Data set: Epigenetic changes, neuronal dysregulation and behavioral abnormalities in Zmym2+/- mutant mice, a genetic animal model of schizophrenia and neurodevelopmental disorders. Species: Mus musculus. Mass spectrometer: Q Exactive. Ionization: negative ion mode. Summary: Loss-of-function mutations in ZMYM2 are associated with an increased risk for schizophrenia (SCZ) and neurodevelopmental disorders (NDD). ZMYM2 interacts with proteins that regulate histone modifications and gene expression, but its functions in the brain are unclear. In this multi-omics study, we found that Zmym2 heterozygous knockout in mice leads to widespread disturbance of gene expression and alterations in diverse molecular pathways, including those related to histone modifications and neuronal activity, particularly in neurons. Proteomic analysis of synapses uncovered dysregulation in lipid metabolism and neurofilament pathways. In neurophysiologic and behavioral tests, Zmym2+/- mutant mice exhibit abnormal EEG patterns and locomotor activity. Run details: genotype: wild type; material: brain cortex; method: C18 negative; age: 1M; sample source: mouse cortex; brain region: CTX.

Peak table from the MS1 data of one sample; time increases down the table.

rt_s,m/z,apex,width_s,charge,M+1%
53,308.978,4.4e5,7,-,-
53,467.043,4.4e5,5,-,-
53,282.038,3.7e5,4,-,-
53,388.879,3.5e5,1,-,-
53,282.962,3.1e5,5,-,-
53,586.853,3.0e5,2,-,-
53,174.048,2.3e6,8,-,-
53,196.950,1.8e6,5,-,-
53,608.999,7.9e5,6,-,-
53,248.957,6.6e5,3,-,-
53,294.927,5.2e5,5,-,-
53,289.067,4.1e5,6,-,-
53,174.075,3.8e5,7,-,-
53,479.100,3.2e5,4,-,-
53,382.955,3.1e5,2,-,-
53,446.947,1.9e6,6,-,-
53,362.050,1.6e6,6,-,-
53,458.947,8.9e5,8,-,-
53,249.873,5.9e5,3,-,-
53,556.923,5.5e5,6,-,-
53,711.786,5.5e5,6,-,-
53,613.808,5.4e5,6,-,-
53,477.961,4.8e5,4,-,-
53,174.024,4.4e5,5,-,-
53,170.046,3.8e5,3,-,-
53,92.227,3.8e5,6,-,-
53,394.955,3.2e5,4,-,-
54,174.033,2.3e6,6,-,-
54,406.076,2.2e6,6,1,20
54,174.034,1.7e6,4,-,-
54,444.032,1.5e6,5,-,-
54,94.981,1.3e6,6,-,-
54,541.788,1.0e6,6,-,-
54,174.051,1.0e6,5,-,-
54,624.800,8.8e5,4,-,-
54,250.950,7.8e5,7,-,-
54,688.876,7.3e5,5,-,-
54,134.976,7.0e5,3,-,-
54,253.050,6.4e5,3,-,-
54,164.986,5.5e5,6,-,-
